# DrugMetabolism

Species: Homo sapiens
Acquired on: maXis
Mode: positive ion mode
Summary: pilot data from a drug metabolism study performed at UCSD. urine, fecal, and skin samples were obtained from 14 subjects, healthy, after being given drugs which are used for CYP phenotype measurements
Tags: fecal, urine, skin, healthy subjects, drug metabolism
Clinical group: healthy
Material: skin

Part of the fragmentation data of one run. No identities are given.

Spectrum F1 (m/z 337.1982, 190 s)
337.1984	100
335.1824	24
137.0952	4
277.1796	4
253.1738	3
335.2245	2
126.0507	2
251.0373	2
131.0764	2
176.0746	2

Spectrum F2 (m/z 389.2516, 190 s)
389.2516	100
387.1832	9
149.0940	6
187.0745	5
333.1672	5
181.0845	5
203.1396	5
245.1119	5
351.2316	5
353.2533	4

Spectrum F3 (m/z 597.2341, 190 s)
595.3447	100
331.1542	66
249.0751	44
594.3348	33
313.1402	32
267.0826	29
105.0304	28
166.0845	22
597.2299	22
287.1267	19

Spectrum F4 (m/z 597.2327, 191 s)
595.3455	100
417.1558	21
385.1303	20
191.0664	17
331.1556	16
267.0899	13
105.0278	12
181.0432	12
167.0676	10
263.0940	10

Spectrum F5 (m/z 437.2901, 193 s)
435.2384	100
437.2877	78
435.1631	14
195.0961	8
434.7482	7
275.1243	6
265.1457	5
275.1480	5
377.2014	5
434.2513	5

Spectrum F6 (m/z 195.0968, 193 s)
195.0974	100
165.0828	10
135.0398	8
135.1135	8
95.0428	8
133.0984	7
141.0867	6
171.0469	6
137.0951	6
105.0770	5

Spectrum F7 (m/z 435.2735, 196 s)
435.2685	100
433.2527	60
433.2171	34
433.1801	20
415.2247	15
417.2471	12
419.2420	8
375.2299	8
209.0755	7
247.1284	7

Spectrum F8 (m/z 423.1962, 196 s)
421.2559	100
421.2159	55
423.1933	38
322.2013	20
123.0387	13
105.0609	10
267.1236	10
387.2313	10
129.0996	8
163.0672	8

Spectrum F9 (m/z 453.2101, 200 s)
451.2678	100
453.2104	49
335.1805	30
393.2200	11
336.1847	6
377.1928	5
163.1057	5
209.0800	5
265.1181	5
433.2328	5

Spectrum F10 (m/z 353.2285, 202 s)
353.2292	100
351.2112	14
351.1562	5
167.1033	4
333.2054	3
163.0600	3
235.1004	3
287.1206	2
195.0951	2
277.1750	2

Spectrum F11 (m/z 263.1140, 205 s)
261.1084	100
263.1155	21

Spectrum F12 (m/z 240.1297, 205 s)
163.0724	100
105.0283	20
117.0862	11
164.0758	8
